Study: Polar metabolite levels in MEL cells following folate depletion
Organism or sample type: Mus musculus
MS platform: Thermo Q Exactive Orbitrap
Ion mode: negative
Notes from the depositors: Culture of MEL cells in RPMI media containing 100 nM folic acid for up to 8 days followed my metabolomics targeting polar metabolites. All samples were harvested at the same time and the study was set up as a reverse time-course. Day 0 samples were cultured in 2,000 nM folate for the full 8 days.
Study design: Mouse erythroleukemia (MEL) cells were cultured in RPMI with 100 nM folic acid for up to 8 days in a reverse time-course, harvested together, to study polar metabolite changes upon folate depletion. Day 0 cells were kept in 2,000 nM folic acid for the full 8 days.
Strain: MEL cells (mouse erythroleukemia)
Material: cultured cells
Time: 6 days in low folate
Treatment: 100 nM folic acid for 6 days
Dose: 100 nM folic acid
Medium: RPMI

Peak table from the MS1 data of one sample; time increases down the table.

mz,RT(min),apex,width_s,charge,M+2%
278.003,11.80,4.1e4,26,-,-
744.088,11.80,3.8e4,21,-,-
94.984,11.80,3.6e4,9,-,-
405.074,11.84,4.1e5,14,1,-
256.978,11.84,1.1e5,16,-,-
226.943,11.84,1.1e5,14,-,-
407.987,11.84,8.9e4,14,-,-
551.050,11.84,7.0e4,9,-,-
274.058,11.84,5.1e4,14,-,-
323.063,11.84,4.4e4,14,-,-
242.962,11.84,3.9e4,30,-,-
123.057,11.84,3.7e4,63,-,-
235.027,11.84,3.5e4,26,-,-
211.098,11.84,3.1e4,26,-,-
154.960,11.84,3.0e4,28,-,-
392.980,11.84,2.6e4,9,-,-
244.953,11.88,4.6e5,14,-,-
343.008,11.88,4.6e5,14,1,-
549.549,11.88,2.3e5,12,2,-
322.931,11.88,2.0e5,16,-,-
236.024,11.88,1.7e5,12,-,-
359.003,11.88,1.2e5,14,-,-
655.113,11.88,1.0e5,16,-,-
152.535,11.88,1.0e5,19,-,-
125.900,11.88,8.6e4,33,-,-
307.569,11.88,6.5e4,14,-,-
569.554,11.88,6.2e4,14,-,-
610.117,11.88,5.9e4,12,-,-
743.191,11.88,5.3e4,12,-,-
334.959,11.88,5.1e4,9,-,-
148.965,11.88,4.6e4,9,-,-
340.993,11.88,3.8e4,9,-,-
671.080,11.88,3.7e4,9,-,-
731.104,11.88,3.4e4,9,-,-
374.999,11.88,3.1e4,9,-,-
70.350,11.88,2.8e4,9,-,-
100.988,11.88,2.3e4,12,-,-
617.156,11.92,2.1e5,14,1,-
278.999,11.92,1.5e5,42,-,-
649.099,11.92,1.5e5,16,1,-
203.044,11.92,9.4e4,12,-,-
452.084,11.92,9.4e4,14,-,-
304.062,11.92,9.3e4,14,-,-
636.134,11.92,7.7e4,16,-,-
709.126,11.92,7.3e4,14,-,-
272.089,11.92,6.6e4,14,-,-
203.057,11.92,5.1e4,33,-,-
225.538,11.92,4.6e4,9,-,-
267.036,11.92,4.5e4,12,-,-
675.060,11.92,3.6e4,9,-,-
677.059,11.92,3.2e4,9,-,-
175.035,11.92,2.9e4,9,-,-
341.074,11.92,2.5e4,14,-,-
114.952,11.92,2.5e4,9,-,-
275.089,11.95,2.2e5,14,-,-
276.019,11.95,5.6e4,16,-,-
304.554,11.95,4.8e4,12,-,-
673.061,11.95,4.0e4,12,-,-
338.050,11.95,4.0e4,14,-,-
667.068,11.95,4.0e4,19,-,-
173.046,11.95,3.6e4,9,-,-
630.122,11.95,3.5e4,9,-,-
570.055,11.95,3.3e4,14,-,-
110.025,11.99,3.2e5,54,-,-
312.009,11.99,2.9e5,33,-,-
293.535,11.99,1.7e5,16,-,-
308.979,11.99,1.3e5,19,-,-
485.937,11.99,8.1e4,14,-,-
389.987,11.99,7.2e4,33,-,-
175.018,11.99,7.0e4,12,-,-
175.033,11.99,6.6e4,14,-,-
220.179,11.99,3.0e4,40,-,-
114.937,11.99,3.0e4,14,-,-
194.906,11.99,2.9e4,12,-,-
147.067,11.99,2.7e4,12,-,-
91.040,11.99,2.6e4,12,-,-
173.082,11.99,2.5e4,9,-,-
276.932,11.99,2.4e4,9,-,-
261.073,12.03,3.5e5,14,-,-
270.940,12.03,2.9e5,12,-,-
209.976,12.03,2.7e5,14,-,-
232.010,12.03,2.2e5,21,-,-
281.016,12.03,1.9e5,12,-,-
289.950,12.03,9.7e4,9,-,-
348.918,12.03,8.9e4,9,-,-
554.126,12.03,8.9e4,14,-,-
110.970,12.03,6.8e4,9,-,-
569.030,12.03,5.8e4,9,-,-
262.954,12.03,5.0e4,9,-,-
315.009,12.03,3.7e4,23,-,-
197.958,12.03,3.5e4,12,-,-
118.051,12.03,3.3e4,16,-,-
250.948,12.03,3.0e4,14,-,-
139.052,12.03,2.7e4,19,-,-
384.002,12.03,2.2e4,9,-,-
163.113,12.03,2.2e4,12,-,-
275.018,12.07,3.8e5,14,-,-
558.040,12.07,2.6e5,12,2,-
287.954,12.07,2.5e5,12,-,-
366.928,12.07,1.8e5,12,-,-
463.968,12.07,1.3e5,14,-,-
132.995,12.07,1.2e5,12,-,-
229.047,12.07,9.7e4,16,-,-
89.992,12.07,9.1e4,14,-,-
314.947,12.07,9.0e4,12,-,-
138.988,12.07,7.0e4,14,-,-
211.972,12.07,6.7e4,12,-,-
269.943,12.07,6.5e4,12,-,-
290.947,12.07,6.2e4,9,-,-
144.946,12.07,4.7e4,9,-,-
160.026,12.07,4.4e4,26,-,-
128.968,12.07,4.1e4,12,-,-
212.003,12.07,2.8e4,12,-,-
140.036,12.07,2.4e4,23,-,-
496.990,12.11,4.9e5,16,1,-
518.959,12.11,2.8e5,15,1,17
258.976,12.11,2.3e5,16,-,-
522.942,12.11,1.4e5,16,-,-
507.934,12.11,1.3e5,14,1,-
515.923,12.11,8.4e4,7,2,-
594.928,12.11,7.8e4,9,-,-
299.956,12.11,7.5e4,12,-,-
304.983,12.11,4.4e4,12,-,-
188.021,12.11,2.8e4,12,-,-
560.941,12.11,2.7e4,9,-,-
513.422,12.13,2.7e4,12,-,-
323.030,12.15,4.3e5,16,1,-
272.993,12.15,4.0e5,14,-,-
526.913,12.15,2.8e5,16,1,-
392.905,12.15,2.6e5,16,-,-
200.994,12.15,1.6e5,19,-,-
264.953,12.15,1.3e5,30,-,-
359.990,12.15,1.2e5,16,-,-
158.926,12.15,9.0e4,16,-,-
417.023,12.15,8.9e4,14,-,-
542.930,12.15,8.3e4,9,-,-
260.967,12.15,8.2e4,9,-,-
264.943,12.15,6.5e4,9,-,-
535.885,12.15,6.2e4,12,-,-
200.987,12.15,6.1e4,9,-,-
260.861,12.15,6.1e4,12,-,-
267.439,12.15,5.7e4,9,-,-
460.444,12.15,5.3e4,12,-,-
362.052,12.15,4.8e4,9,-,-
500.962,12.15,4.7e4,10,-,-
230.459,12.15,4.7e4,9,-,-
338.006,12.15,4.5e4,23,-,-
490.949,12.15,4.1e4,9,-,-
76.992,12.15,3.0e4,26,-,-
187.098,12.15,2.9e4,14,-,-
512.922,12.17,1.1e5,10,1,-
505.460,12.17,2.5e4,14,-,-
520.909,12.19,4.5e5,16,1,-
85.030,12.19,4.1e5,12,-,-
111.020,12.19,2.8e5,16,-,-
414.973,12.19,2.4e5,16,-,-
421.961,12.19,2.4e5,12,1,-
360.972,12.19,2.2e5,26,-,-
505.433,12.19,2.0e5,12,1,-
302.967,12.19,1.5e5,16,-,-
240.978,12.19,1.4e5,16,-,-
191.008,12.19,1.3e5,12,-,-
259.951,12.19,1.1e5,12,-,-
253.463,12.19,1.1e5,19,-,-
482.999,12.19,1.1e5,12,-,-
174.938,12.19,9.9e4,14,-,-
281.973,12.19,9.7e4,14,-,-
564.955,12.19,8.7e4,16,-,-
501.935,12.19,8.6e4,10,-,-
542.889,12.19,6.5e4,19,-,-
436.942,12.19,6.3e4,19,-,-
241.012,12.19,6.3e4,12,-,-
360.960,12.19,5.0e4,21,-,-
168.013,12.19,4.2e4,51,-,-
272.042,12.19,4.2e4,12,-,-
586.937,12.19,3.5e4,12,-,-
164.036,12.19,3.1e4,9,-,-
120.743,12.19,2.9e4,9,-,-
437.926,12.22,3.0e5,16,-,-
196.924,12.22,2.1e5,9,-,-
218.459,12.22,1.7e5,14,-,-
436.958,12.22,1.6e5,14,-,-
191.108,12.22,8.4e4,12,-,-
335.990,12.22,7.8e4,16,-,-
844.936,12.22,6.4e4,12,-,-
696.963,12.22,5.4e4,9,-,-
439.925,12.22,4.1e4,9,-,-
217.017,12.26,3.4e5,21,-,-
98.956,12.26,2.0e5,14,-,-
391.034,12.26,1.8e5,14,-,-
216.020,12.26,8.9e4,21,-,-
144.981,12.26,8.6e4,16,-,-
228.967,12.26,8.6e4,14,-,-
216.910,12.26,8.5e4,9,-,-
152.918,12.26,8.5e4,9,-,-
211.002,12.26,8.2e4,19,-,-
374.043,12.26,7.9e4,14,-,-
191.037,12.26,7.1e4,19,-,-
134.048,12.26,7.0e4,26,-,-
265.468,12.26,6.4e4,19,-,-
